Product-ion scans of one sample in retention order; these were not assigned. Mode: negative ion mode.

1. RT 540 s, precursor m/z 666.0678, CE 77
92.0476 [797]
141.0172 [924]
174.0508 [999]
202.2110 [38]
223.0210 [70]
256.0555 [98]
304.0569 [35]

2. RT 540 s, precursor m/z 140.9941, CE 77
59.0140 [999]

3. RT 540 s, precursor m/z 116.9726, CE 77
59.0138 [999]
99.9261 [193]
105.9108 [169]

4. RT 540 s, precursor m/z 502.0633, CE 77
59.0139 [488]
90.0192 [33]
92.0476 [999]
141.0171 [436]
174.0508 [736]
398.2415 [36]

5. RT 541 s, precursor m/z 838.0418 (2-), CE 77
150.5329 [770]
305.0203 [860]
313.2816 [832]
386.1629 [916]
529.0385 [999]
638.0298 [861]
661.7053 [770]
1108.2010 [773]

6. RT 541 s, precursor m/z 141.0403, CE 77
59.0139 [999]

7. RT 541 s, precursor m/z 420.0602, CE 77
59.0140 [466]
92.0476 [999]
141.0169 [262]
169.9844 [40]
174.0509 [526]

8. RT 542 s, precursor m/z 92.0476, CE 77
92.0476 [999]

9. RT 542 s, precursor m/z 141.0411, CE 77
59.0139 [999]

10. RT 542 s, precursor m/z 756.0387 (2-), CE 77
294.7337 [862]
468.4736 [999]
1183.9363 [971]

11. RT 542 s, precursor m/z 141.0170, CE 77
59.0139 [999]

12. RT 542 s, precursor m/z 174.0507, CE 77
59.0139 [104]
92.0476 [999]

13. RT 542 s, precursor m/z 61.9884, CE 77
45.9935 [80]
61.9885 [999]

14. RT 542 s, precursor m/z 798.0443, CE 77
141.0171 [999]
142.0204 [240]
223.0202 [120]
224.0239 [42]
305.0229 [83]
306.0272 [42]

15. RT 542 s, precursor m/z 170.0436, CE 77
59.0139 [86]
88.0405 [999]
134.5782 [40]
153.0662 [59]

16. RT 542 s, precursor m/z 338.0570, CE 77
59.0140 [282]
88.9484 [73]
92.0475 [999]
174.0509 [214]

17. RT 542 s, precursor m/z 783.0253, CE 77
125.8490 [25]
127.0015 [419]
141.0171 [999]
191.1049 [28]
209.0048 [75]
223.0207 [103]
291.0068 [68]
305.0234 [83]
478.8603 [40]
615.0345 [32]

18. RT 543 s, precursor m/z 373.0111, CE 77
59.0139 [999]
127.0015 [719]
141.0172 [553]

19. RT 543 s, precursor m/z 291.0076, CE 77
57.6502 [22]
59.0139 [999]
65.1828 [21]
127.0014 [528]
141.0172 [189]

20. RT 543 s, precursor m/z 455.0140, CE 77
59.0139 [999]
127.0015 [912]
141.0172 [879]
209.0048 [30]

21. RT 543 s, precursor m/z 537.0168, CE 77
59.0139 [675]
127.0015 [771]
141.0172 [999]
209.0053 [48]
223.0208 [44]

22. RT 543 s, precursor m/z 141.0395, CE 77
59.0139 [999]

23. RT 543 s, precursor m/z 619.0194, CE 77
127.0014 [602]
141.0171 [999]
209.0050 [77]
223.0194 [71]
291.0093 [31]

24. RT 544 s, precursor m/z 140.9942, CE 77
59.0139 [999]

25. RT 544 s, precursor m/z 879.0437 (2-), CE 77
223.0200 [591]
304.9787 [34]
305.0231 [999]
387.0255 [270]

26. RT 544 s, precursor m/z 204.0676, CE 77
59.0142 [32]
76.0315 [720]
122.0646 [999]

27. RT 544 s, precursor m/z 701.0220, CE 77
127.0014 [511]
141.0171 [999]
209.0047 [88]
223.0200 [112]
291.0075 [54]
305.0222 [33]

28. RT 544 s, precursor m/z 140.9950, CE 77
59.0139 [999]

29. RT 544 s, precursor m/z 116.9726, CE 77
44.6093 [289]
52.6210 [268]
52.7047 [289]
59.0140 [999]
64.4808 [280]
79.5249 [248]
82.7287 [259]
99.9264 [316]
106.7510 [287]

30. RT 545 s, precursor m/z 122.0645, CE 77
76.0316 [999]
122.0644 [204]

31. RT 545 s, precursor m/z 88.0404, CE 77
40.1918 [61]
88.0406 [999]

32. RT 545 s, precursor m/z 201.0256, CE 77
46.0128 [38]
59.0139 [999]
97.8541 [35]
119.0174 [88]
120.1198 [35]
143.9963 [42]
157.0360 [58]
201.0263 [72]

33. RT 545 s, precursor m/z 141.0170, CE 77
59.0140 [999]

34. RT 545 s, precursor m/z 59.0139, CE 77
59.0139 [999]

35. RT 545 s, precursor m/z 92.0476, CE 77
64.1818 [19]
92.0477 [999]

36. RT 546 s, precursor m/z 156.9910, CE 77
41.0026 [94]
49.9357 [80]
59.0139 [999]
112.9230 [125]

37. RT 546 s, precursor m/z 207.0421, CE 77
61.9885 [999]
76.0318 [77]
95.1127 [23]
97.0866 [24]
101.9814 [25]
122.0646 [89]
161.0080 [29]

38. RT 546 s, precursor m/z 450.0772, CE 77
59.0140 [132]
75.8784 [22]
76.0313 [122]
85.0093 [26]
122.0647 [999]
141.0173 [67]
204.0678 [295]
342.8047 [24]

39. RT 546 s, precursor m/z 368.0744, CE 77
59.0141 [97]
60.0792 [37]
76.0316 [221]
122.0646 [999]
204.0683 [129]

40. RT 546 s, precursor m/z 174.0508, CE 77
45.8950 [59]
46.8501 [57]
59.0142 [95]
92.0477 [999]
145.9716 [55]

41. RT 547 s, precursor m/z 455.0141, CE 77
59.0139 [949]
101.0594 [23]
127.0015 [999]
141.0172 [975]
209.0041 [37]
235.1626 [23]
328.6501 [26]

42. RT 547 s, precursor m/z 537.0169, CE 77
59.0139 [714]
59.9503 [23]
60.9101 [22]
125.0259 [23]
127.0015 [766]
128.0834 [24]
141.0172 [999]
209.0055 [44]
223.0201 [40]
260.8697 [23]
274.8202 [24]
321.7147 [26]

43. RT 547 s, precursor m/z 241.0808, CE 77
59.0140 [63]
88.0407 [226]
115.0881 [159]
159.0780 [999]

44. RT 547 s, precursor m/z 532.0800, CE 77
59.0141 [144]
76.0315 [91]
112.0411 [31]
122.0647 [999]
133.8447 [27]
141.0174 [119]
204.0680 [381]
303.6683 [28]

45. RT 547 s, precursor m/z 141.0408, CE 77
59.0140 [999]

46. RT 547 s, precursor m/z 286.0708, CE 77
59.0140 [70]
76.0316 [300]
122.0647 [999]
204.0692 [49]
244.0927 [46]

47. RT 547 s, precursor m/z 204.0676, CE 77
59.0139 [23]
76.0316 [740]
122.0647 [999]

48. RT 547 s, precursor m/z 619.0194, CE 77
108.8915 [25]
127.0015 [704]
141.0172 [999]
209.0042 [63]
223.0197 [65]
448.9575 [31]
475.9064 [30]
500.1105 [31]
538.6724 [34]

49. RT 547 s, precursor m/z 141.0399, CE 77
59.0139 [999]

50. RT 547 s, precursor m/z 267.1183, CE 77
76.0316 [489]
122.0646 [999]
162.0571 [32]

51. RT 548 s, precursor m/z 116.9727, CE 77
59.0140 [999]
71.9916 [236]
73.0296 [340]

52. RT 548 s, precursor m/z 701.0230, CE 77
127.0015 [531]
141.0170 [999]
196.1381 [31]
209.0051 [34]
223.0202 [73]
291.0093 [40]
305.0195 [40]
323.3782 [35]
462.7063 [31]

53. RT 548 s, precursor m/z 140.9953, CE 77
59.0140 [999]

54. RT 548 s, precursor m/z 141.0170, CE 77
59.0139 [999]

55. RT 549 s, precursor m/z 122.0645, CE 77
76.0316 [999]
122.0646 [220]

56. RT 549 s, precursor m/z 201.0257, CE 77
59.0139 [999]
119.0170 [59]
157.0357 [59]
201.0268 [45]

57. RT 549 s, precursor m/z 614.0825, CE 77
76.0164 [36]
76.0316 [98]
122.0646 [999]
141.0170 [255]
204.0677 [652]
250.1392 [37]
298.8582 [35]
341.9131 [39]

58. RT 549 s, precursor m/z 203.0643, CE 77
59.0108 [89]
59.0138 [452]
61.9886 [413]
75.0284 [221]
76.0315 [387]
121.0612 [999]
122.0645 [100]
123.0705 [89]

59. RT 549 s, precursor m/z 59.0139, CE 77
59.0140 [999]

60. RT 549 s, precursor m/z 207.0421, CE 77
61.9885 [999]
76.0316 [81]
101.9812 [24]
122.0645 [103]

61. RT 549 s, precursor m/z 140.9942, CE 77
59.0140 [999]

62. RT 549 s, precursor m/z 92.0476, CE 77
92.0477 [999]

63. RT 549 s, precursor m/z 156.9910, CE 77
59.0139 [999]
80.3828 [51]
112.9229 [60]
154.6202 [52]

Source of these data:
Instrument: Thermo Orbitrap Exploris 240
Run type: pooled QC
Sample: material: Bacterial cells
Project: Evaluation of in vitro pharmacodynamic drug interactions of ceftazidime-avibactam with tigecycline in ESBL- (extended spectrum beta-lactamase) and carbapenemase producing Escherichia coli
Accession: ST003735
